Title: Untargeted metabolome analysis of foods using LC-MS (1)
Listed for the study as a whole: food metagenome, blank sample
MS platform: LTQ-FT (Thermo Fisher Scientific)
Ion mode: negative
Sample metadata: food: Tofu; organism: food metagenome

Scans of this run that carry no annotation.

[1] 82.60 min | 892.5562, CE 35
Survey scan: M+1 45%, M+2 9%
584.716|1 761.589|23 762.515|23 776.631|2 832.545|61 833.520|100 834.188|2 847.534|5 851.693|1 857.327|1

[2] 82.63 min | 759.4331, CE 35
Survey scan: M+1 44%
312.202|7 583.407|25 633.735|5 653.250|5 659.571|100 683.612|7 715.386|8 716.278|6 717.503|26 741.564|22

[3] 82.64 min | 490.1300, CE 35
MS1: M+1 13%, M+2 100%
452.427|2 454.188|100 455.214|2

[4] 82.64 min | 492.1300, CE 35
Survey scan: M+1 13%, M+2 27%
400.330|1 445.386|3 454.215|56 455.268|33 456.264|100 457.279|2 474.296|3 476.772|1

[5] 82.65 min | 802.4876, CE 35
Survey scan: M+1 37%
293.342|31 295.332|6 311.340|100 444.257|6 470.971|5 508.344|27 526.409|6 723.654|3 741.684|6 784.870|9

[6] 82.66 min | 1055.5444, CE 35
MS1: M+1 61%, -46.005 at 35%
921.739|95 941.452|29 981.395|100 1009.267|56

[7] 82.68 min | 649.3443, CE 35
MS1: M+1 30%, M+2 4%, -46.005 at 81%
324.306|3 339.246|5 341.366|4 549.447|2 581.324|2 590.177|2 603.260|100 612.479|10 613.500|8 614.245|3

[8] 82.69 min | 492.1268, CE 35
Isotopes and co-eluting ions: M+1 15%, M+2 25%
454.189|44 455.361|34 456.224|100 457.147|1

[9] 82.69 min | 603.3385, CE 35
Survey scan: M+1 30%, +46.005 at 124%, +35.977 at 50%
279.299|31 321.068|9 323.108|25 341.199|100 423.221|3 527.133|3 557.557|5 564.052|4 567.354|5 585.218|4

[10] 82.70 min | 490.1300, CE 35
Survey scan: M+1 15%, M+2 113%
452.296|3 454.210|100 455.103|2 472.143|1

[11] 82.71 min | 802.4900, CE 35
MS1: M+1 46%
293.336|20 295.075|10 311.381|100 327.287|8 490.248|4 508.449|35 741.586|4 747.244|5 756.023|3 784.250|7

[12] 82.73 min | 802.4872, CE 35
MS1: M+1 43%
293.292|12 295.345|5 311.271|100 329.387|4 490.325|7 508.311|27 526.480|4 709.518|4 756.002|8 784.851|4

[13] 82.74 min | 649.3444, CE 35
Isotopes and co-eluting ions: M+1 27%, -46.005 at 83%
371.034|4 505.455|4 526.514|5 550.012|5 562.163|3 589.055|5 603.299|100 612.539|5 613.371|11 631.303|16

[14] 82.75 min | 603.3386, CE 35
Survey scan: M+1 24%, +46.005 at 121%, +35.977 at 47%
281.987|4 286.119|3 293.123|4 323.194|21 341.210|100 549.067|6 557.039|13 559.170|3 584.828|10 585.577|7

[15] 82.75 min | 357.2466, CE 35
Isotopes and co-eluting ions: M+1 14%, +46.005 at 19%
257.217|2 285.219|4 299.100|2 311.361|3 313.274|5 315.277|3 321.300|2 323.310|12 339.305|100 341.405|13

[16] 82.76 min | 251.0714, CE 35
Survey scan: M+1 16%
193.250|23 195.111|35 197.205|44 207.022|76 208.193|30 209.250|33 214.840|100 223.177|30 233.200|87 235.132|39

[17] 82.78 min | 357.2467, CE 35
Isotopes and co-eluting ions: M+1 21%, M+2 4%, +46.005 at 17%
229.084|3 257.174|2 271.233|4 285.182|3 297.301|7 299.200|7 313.235|3 323.361|13 339.294|100 341.376|15

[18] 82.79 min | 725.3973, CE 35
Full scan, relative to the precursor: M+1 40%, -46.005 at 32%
251.175|6 301.251|4 664.127|4 666.069|4 674.460|6 675.460|5 679.299|100 681.108|4 707.269|4 707.879|7

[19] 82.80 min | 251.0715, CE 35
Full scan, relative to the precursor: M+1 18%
124.910|8 153.125|7 183.053|19 195.086|26 197.178|8 207.175|34 209.157|36 214.902|100 223.101|17 232.937|37

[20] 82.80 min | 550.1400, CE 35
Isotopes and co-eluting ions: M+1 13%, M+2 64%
201.921|12 202.876|3 219.901|67 406.255|4 454.248|100 503.978|4 512.533|3 513.691|8 514.335|28 531.844|6

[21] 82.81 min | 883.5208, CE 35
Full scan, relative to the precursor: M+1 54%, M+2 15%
329.210|100 391.382|11 465.831|13 553.366|17 554.292|9 571.467|22 572.438|9 627.460|38 832.568|36 834.443|40

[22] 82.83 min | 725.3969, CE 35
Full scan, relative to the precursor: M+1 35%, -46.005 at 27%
241.288|5 392.412|4 397.217|14 455.258|7 553.504|8 661.297|4 674.693|6 678.663|12 679.361|100 706.488|7

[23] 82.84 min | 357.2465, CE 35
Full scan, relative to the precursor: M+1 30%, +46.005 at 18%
185.121|2 214.997|2 243.207|2 285.192|2 299.277|2 313.199|4 315.266|2 323.277|11 339.252|100 341.368|9

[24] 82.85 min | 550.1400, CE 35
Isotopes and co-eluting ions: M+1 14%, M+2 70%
201.853|15 219.847|70 454.355|100 461.373|4 474.458|3 504.164|3 513.625|3 514.302|35 531.449|4 532.268|5

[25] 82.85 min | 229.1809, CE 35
92.934|5 158.960|5 166.911|14 171.081|8 183.173|36 184.945|14 202.901|7 209.146|25 211.108|100 213.126|20

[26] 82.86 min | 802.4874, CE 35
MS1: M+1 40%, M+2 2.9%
293.345|27 294.214|9 311.271|100 312.310|23 329.302|8 343.366|10 508.427|23 743.602|10 746.388|5 757.144|5

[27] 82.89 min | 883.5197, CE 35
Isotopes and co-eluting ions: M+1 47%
329.288|100 391.399|8 465.356|36 553.502|25 571.314|26 627.365|14 721.543|16 831.468|11 832.584|16 833.652|69

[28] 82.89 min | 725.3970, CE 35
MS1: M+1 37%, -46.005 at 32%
255.093|3 281.112|3 364.962|7 397.224|8 527.304|4 570.688|3 571.708|3 664.617|3 679.349|100 688.792|12

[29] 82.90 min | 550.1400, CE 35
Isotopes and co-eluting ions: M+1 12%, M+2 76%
201.808|9 202.935|4 219.864|83 454.309|100 478.178|5 507.245|4 512.378|7 513.780|23 514.411|31 532.147|4

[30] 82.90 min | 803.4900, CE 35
295.326|9 296.281|5 311.261|100 312.387|24 327.260|6 329.289|4 508.389|22 509.490|10 524.379|5 743.714|8

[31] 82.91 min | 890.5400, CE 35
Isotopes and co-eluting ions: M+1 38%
293.177|4 313.120|3 619.559|5 759.435|33 773.505|4 805.615|7 830.525|100 843.961|13 844.571|30 854.323|13

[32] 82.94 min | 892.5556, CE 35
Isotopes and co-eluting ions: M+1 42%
761.495|34 787.798|1 832.497|100 833.434|3 846.414|2 873.832|2 874.771|2 883.640|2

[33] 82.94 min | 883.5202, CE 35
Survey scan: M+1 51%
293.237|9 329.379|100 391.205|14 465.184|30 553.345|7 571.339|13 627.354|33 721.631|21 832.565|40 833.659|38

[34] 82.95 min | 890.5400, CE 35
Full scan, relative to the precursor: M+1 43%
746.245|2 759.479|35 772.579|3 805.858|4 830.508|100 831.442|4 844.553|29 852.628|5 854.378|11 869.159|2

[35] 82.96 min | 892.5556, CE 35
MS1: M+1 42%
688.035|2 713.513|2 762.594|26 806.807|3 819.809|2 821.609|2 832.567|33 833.653|100 846.581|2 875.200|6

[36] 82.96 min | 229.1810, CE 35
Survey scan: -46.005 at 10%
76.990|4 113.070|6 130.030|5 183.228|71 184.992|25 190.991|8 192.889|10 211.023|100 212.077|13 213.087|27

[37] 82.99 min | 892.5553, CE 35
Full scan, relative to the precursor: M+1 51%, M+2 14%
760.822|2 761.545|19 775.484|2 832.514|100 833.591|2 846.590|5 856.607|2

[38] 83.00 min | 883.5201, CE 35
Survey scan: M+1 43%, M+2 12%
329.331|100 391.185|9 465.391|50 571.559|21 627.286|37 721.693|10 823.637|8 831.515|8 832.570|8 833.658|40

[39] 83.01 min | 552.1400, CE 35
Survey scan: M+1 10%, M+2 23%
203.848|22 219.962|22 221.885|59 455.212|24 456.264|100 505.660|10 507.467|11 514.144|23 515.550|11 516.226|54

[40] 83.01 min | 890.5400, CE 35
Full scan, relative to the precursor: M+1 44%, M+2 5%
574.346|4 756.353|2 759.480|50 785.530|4 829.918|4 830.630|100 831.766|6 844.445|50 852.542|4 854.345|3

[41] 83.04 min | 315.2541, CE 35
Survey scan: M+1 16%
127.055|1 141.161|2 155.072|2 171.013|9 251.288|1 253.279|2 269.283|2 295.352|9 297.302|100 298.290|3

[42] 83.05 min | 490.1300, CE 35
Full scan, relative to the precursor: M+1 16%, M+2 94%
452.316|4 454.186|100 455.144|4 471.665|2

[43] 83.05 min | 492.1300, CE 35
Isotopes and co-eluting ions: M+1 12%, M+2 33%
445.457|1 449.184|2 454.175|53 455.457|17 456.227|100 457.164|3 473.312|1 474.140|1

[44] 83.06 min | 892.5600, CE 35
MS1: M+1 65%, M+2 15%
279.105|1 761.459|21 775.607|2 786.553|2 792.600|1 807.331|1 830.643|1 832.520|100 833.233|9 845.600|3

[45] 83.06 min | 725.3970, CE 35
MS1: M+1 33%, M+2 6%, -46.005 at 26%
329.291|7 415.426|8 469.496|8 486.549|6 488.384|13 572.274|11 679.305|70 680.326|100 692.474|6 707.896|8

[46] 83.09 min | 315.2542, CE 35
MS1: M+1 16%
127.001|1 141.153|2 155.117|3 171.062|10 277.277|1 279.314|11 293.361|3 295.312|8 297.267|100 298.348|2

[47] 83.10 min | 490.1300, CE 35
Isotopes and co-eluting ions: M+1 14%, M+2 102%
452.245|2 454.204|100 455.280|2

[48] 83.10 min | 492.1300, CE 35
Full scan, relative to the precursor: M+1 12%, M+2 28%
445.658|1 454.232|45 455.327|24 456.243|100 457.201|1

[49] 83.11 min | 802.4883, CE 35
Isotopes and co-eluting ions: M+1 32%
279.328|45 311.353|100 343.369|12 471.558|11 472.250|12 508.357|29 525.644|14 756.094|19 757.234|9 764.509|11

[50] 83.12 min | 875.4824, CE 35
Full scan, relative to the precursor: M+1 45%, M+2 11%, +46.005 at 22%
439.367|19 565.628|17 635.501|14 663.790|28 681.512|17 725.483|100 749.471|21 775.640|76 814.519|32 853.452|17

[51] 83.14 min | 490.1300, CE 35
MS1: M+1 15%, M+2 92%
443.404|1 452.203|1 454.275|100 455.214|2 472.390|1

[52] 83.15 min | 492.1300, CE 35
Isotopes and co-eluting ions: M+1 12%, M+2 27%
445.472|1 454.202|51 455.227|32 456.234|100 457.135|3 474.049|1

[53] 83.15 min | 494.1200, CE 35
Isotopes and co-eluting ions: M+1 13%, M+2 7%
185.036|1 449.533|2 455.214|15 456.263|100 457.338|37 458.293|70 459.479|2 475.345|3 476.413|3 479.177|3

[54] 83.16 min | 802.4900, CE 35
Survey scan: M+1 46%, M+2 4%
279.314|59 293.355|37 311.264|100 343.280|18 456.068|11 490.471|12 508.278|38 522.238|12 540.151|12 729.312|13

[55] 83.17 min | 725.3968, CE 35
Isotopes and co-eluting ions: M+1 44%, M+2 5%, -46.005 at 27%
388.197|13 398.391|13 527.317|9 553.333|12 584.399|8 663.354|8 665.232|11 679.313|52 680.323|100 690.260|13

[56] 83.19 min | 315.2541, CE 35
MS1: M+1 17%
127.072|3 141.125|3 155.147|3 171.134|13 172.104|3 279.302|11 280.343|9 297.314|100 298.302|83 311.379|3

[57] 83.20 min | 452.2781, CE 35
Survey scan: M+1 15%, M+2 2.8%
214.152|2 255.258|100 416.306|1

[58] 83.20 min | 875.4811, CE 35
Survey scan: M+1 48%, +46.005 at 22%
439.469|15 565.516|32 567.281|19 635.361|28 681.855|17 725.570|100 749.642|33 760.135|20 775.445|51 815.748|28

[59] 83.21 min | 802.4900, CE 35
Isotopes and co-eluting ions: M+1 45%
279.263|47 293.279|13 311.283|100 343.219|20 490.278|10 526.468|12 540.371|33 741.573|18 742.671|10 766.597|11

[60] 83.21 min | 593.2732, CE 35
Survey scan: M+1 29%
223.099|5 241.083|35 277.300|100 315.124|41 391.069|5 413.324|51 549.299|4 553.426|4 556.443|12 575.284|12

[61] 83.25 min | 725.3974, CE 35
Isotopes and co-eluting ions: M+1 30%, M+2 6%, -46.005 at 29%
397.289|9 445.083|5 447.426|4 452.345|6 467.296|5 553.419|14 639.208|5 660.969|5 675.480|4 679.197|100

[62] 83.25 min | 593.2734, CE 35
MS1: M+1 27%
241.119|26 261.107|3 269.145|5 277.200|100 309.299|7 315.134|35 413.319|33 501.288|11 557.429|8 575.366|13

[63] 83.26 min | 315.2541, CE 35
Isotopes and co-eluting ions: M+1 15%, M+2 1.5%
141.164|4 155.175|4 171.153|12 172.172|3 279.306|10 280.250|9 295.320|10 296.342|8 297.300|100 298.321|65

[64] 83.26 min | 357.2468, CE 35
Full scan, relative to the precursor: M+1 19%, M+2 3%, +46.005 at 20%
229.167|3 257.276|3 271.101|2 285.308|3 299.337|4 313.252|4 321.298|2 323.380|12 339.285|100 341.381|13

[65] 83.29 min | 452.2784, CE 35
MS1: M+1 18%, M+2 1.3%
214.084|1 255.264|100

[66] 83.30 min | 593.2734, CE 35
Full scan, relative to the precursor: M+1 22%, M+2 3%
222.973|3 241.095|34 277.346|100 315.144|55 413.362|20 501.168|4 549.137|6 557.221|4 574.171|9 575.417|8

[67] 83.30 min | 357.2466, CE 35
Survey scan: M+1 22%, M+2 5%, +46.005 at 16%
229.172|3 243.131|3 255.095|3 285.263|5 297.290|5 313.309|4 321.159|3 323.281|8 339.258|100 341.192|16

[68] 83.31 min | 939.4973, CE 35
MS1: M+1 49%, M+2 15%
628.946|33 725.445|36 759.604|70 795.512|32 851.299|100 885.281|23 893.395|50 903.604|30 920.058|37 921.389|41

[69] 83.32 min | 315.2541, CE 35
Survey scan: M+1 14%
155.124|3 171.016|12 172.071|4 279.334|11 280.344|13 295.316|15 296.365|9 297.318|100 298.306|86 311.292|3

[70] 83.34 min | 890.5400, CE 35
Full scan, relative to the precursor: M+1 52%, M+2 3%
536.555|2 759.435|59 773.534|5 785.465|1 805.812|2 828.882|3 829.839|10 830.549|100 844.404|43 854.456|6

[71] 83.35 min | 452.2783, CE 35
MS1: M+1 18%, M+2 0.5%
214.061|2 255.208|100 256.323|23 407.377|4

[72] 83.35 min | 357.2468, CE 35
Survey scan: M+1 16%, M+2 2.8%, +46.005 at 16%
215.158|3 243.098|3 271.145|3 297.369|2 299.150|3 313.257|4 321.141|3 323.313|15 339.299|100 341.235|13

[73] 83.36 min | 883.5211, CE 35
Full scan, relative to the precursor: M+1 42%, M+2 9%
329.237|100 465.220|46 553.324|6 571.452|11 627.172|33 721.616|19 760.176|6 831.454|36 832.428|18 833.522|41

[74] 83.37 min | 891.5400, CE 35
293.154|3 536.304|4 611.114|3 759.448|15 760.537|33 831.434|100 844.925|19 845.782|19 847.134|3 855.523|5

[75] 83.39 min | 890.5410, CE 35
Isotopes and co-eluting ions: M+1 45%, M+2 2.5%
560.367|2 594.433|2 759.534|35 773.567|4 828.708|3 829.998|4 830.608|100 844.076|22 844.686|16 854.936|2

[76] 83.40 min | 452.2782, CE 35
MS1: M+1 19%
214.151|2 255.269|100 256.269|18 407.392|3

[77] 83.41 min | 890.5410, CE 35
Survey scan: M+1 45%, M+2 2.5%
760.435|2 761.515|31 793.474|2 832.503|100 833.269|4 846.519|7

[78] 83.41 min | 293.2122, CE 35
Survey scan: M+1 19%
112.982|10 179.054|15 195.121|49 196.146|14 205.135|20 223.182|16 224.180|13 249.246|20 265.236|13 275.322|100

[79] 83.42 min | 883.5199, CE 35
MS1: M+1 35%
329.328|100 391.200|15 465.278|34 553.332|14 571.426|19 627.422|31 721.577|23 832.113|11 833.257|54 833.900|16

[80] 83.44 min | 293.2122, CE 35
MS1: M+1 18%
179.199|17 195.104|46 196.175|12 205.206|22 223.249|10 224.124|13 231.139|6 249.189|16 265.286|9 275.210|100

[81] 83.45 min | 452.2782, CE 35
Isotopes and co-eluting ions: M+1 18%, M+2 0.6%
214.052|2 255.237|100 256.243|19 407.375|2

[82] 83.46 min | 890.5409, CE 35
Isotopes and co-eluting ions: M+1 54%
595.292|2 759.512|33 773.809|4 785.451|2 830.568|100 844.088|6 844.696|29 852.699|4 854.116|4 854.724|5

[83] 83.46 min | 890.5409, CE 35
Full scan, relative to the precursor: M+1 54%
472.034|2 761.412|23 774.126|1 775.818|1 787.507|2 820.822|1 832.466|100 833.579|4 845.472|2 846.602|2

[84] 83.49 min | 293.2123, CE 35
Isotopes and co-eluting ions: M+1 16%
113.011|4 179.196|13 195.056|38 196.151|9 205.193|21 223.179|11 224.088|11 249.235|18 265.200|12 275.236|100

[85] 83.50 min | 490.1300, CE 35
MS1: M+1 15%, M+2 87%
452.118|2 454.179|100 455.236|2

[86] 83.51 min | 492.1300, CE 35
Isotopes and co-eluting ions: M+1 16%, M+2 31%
417.476|1 446.373|1 447.443|1 454.207|36 455.245|21 456.221|100 457.075|3 473.476|2 474.335|1

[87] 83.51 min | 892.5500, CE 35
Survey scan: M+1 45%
760.314|2 761.575|24 786.703|1 832.486|100 833.565|3 834.306|1 846.320|4 856.412|1 870.018|1

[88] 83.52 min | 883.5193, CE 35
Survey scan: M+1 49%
255.264|12 329.361|100 465.384|55 553.383|17 571.269|21 627.282|37 721.615|17 831.641|18 832.512|48 833.673|66

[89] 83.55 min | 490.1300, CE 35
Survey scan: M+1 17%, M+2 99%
452.338|2 454.206|100 455.258|2

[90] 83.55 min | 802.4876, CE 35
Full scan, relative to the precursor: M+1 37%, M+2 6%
275.279|2 293.205|16 311.330|100 343.138|2 472.518|3 490.538|5 508.466|29 648.298|2 764.205|3 784.032|5

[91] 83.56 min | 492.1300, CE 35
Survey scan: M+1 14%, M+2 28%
448.317|1 454.233|58 455.516|33 456.325|100 457.292|3 473.427|3

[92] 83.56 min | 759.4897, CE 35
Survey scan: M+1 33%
361.065|17 463.175|52 485.291|28 687.336|26 713.225|77 720.986|16 729.363|16 732.104|100 741.527|44 742.305|21

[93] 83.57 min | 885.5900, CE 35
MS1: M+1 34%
329.376|75 465.331|8 499.665|5 573.487|100 591.405|6 623.531|7 825.427|5 833.501|6 835.620|10 867.419|11

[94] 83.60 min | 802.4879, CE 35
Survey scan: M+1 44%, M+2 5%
275.108|2 311.241|100 327.196|4 474.146|2 490.343|6 508.386|18 741.708|5 748.094|3 783.468|4 784.533|3

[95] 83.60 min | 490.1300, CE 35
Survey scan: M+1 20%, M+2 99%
200.809|1 452.169|2 454.202|100 455.209|2

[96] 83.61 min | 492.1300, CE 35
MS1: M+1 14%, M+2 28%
445.496|1 447.548|1 454.223|45 455.351|21 456.224|100 456.979|4

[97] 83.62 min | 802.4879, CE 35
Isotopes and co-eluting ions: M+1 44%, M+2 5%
293.298|12 295.182|3 311.268|100 312.378|10 508.415|26 509.545|7 673.071|3 711.554|2 735.647|3 741.454|3

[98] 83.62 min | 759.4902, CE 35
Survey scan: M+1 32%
327.237|38 329.399|33 402.950|30 447.167|38 560.861|21 637.851|21 658.177|29 713.496|100 714.889|24 715.978|26

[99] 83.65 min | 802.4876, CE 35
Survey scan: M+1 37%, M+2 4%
311.221|100 329.232|4 490.307|5 508.453|26 526.279|3 540.428|3 715.680|2 741.276|5 764.722|3 784.637|4

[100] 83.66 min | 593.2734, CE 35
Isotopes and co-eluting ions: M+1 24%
222.850|6 241.097|46 277.278|100 315.216|55 413.151|66 501.162|7 547.021|8 556.518|5 574.649|5 575.377|5

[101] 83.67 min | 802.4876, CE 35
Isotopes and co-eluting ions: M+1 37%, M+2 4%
275.097|4 293.232|15 294.254|7 311.327|100 312.371|15 490.289|6 508.415|26 509.432|5 741.645|6 784.274|3

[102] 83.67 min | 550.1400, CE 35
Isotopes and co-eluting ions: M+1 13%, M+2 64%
201.831|14 217.821|3 219.904|82 280.249|3 454.208|100 504.321|4 512.310|4 514.077|50 531.812|8 532.731|3

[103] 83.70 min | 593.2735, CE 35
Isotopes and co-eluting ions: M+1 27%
241.017|53 277.231|100 315.156|53 413.297|57 501.507|4 546.669|4 547.459|4 549.423|4 556.873|5 575.247|5

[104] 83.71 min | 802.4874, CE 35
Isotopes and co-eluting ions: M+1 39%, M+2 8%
249.312|3 293.252|21 311.362|100 312.319|26 490.500|3 508.339|29 509.369|4 741.582|5 742.470|5 766.663|3

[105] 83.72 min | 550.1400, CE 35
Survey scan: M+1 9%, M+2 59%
219.893|69 452.393|2 454.199|100 489.361|2 503.595|3 512.292|5 514.318|32 531.561|3 532.296|4 535.286|2

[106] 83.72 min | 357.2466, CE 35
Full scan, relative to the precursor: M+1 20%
201.156|2 241.143|3 257.172|3 271.268|4 299.323|4 301.229|3 313.287|5 323.274|12 339.296|100 341.295|15

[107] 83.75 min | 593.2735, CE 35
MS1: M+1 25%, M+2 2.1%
240.993|36 277.349|100 315.122|45 413.267|44 501.156|7 546.858|8 556.323|3 557.440|6 574.724|5 576.196|5

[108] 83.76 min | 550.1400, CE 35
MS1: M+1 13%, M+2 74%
201.839|22 219.872|68 454.222|100 478.307|2 489.442|2 505.404|4 506.265|3 514.275|36 531.274|3 532.283|3

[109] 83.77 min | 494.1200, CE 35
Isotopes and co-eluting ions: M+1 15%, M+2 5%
447.930|2 455.361|15 456.248|100 457.261|29 458.199|73 459.214|2 475.736|2 476.406|4 477.187|1 479.417|5

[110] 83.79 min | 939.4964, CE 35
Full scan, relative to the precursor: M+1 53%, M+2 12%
526.165|78 759.374|54 790.864|96 796.521|31 835.681|99 858.947|33 875.196|49 881.320|53 893.109|100 920.522|53

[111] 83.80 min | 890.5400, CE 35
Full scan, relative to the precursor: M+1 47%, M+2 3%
562.100|5 595.506|3 704.845|4 727.345|3 759.582|30 830.556|100 831.746|2 844.369|49 854.491|5 872.053|4

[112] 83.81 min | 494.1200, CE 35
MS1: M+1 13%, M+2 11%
448.289|1 455.390|16 456.267|100 457.303|34 458.311|58 475.913|5 479.221|2

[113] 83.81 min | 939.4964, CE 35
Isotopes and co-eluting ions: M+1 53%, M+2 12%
627.717|46 822.252|64 832.197|52 851.398|34 861.227|76 873.049|63 878.668|100 894.124|46 904.399|49 922.780|54

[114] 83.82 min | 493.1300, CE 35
447.214|2 454.216|43 455.256|28 456.222|100 457.232|45 458.288|3 475.290|2

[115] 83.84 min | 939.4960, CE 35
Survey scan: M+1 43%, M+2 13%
409.266|26 609.417|59 626.627|40 791.573|24 834.715|28 835.641|100 852.831|33 857.784|25 877.705|26 891.264|71

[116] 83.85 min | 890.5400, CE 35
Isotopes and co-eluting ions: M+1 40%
758.921|8 759.621|37 830.530|100 831.700|6 843.934|6 844.616|55 852.620|3 854.114|2 854.749|2 857.811|2

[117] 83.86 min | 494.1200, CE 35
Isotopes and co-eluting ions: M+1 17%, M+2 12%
433.913|1 449.031|2 450.675|4 455.269|18 456.254|100 457.248|30 458.220|63 476.378|1 477.381|2 479.404|5

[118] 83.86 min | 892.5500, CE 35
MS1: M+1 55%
761.590|20 787.639|1 832.495|100 833.415|4 845.550|2 846.488|5 848.154|2 873.984|1
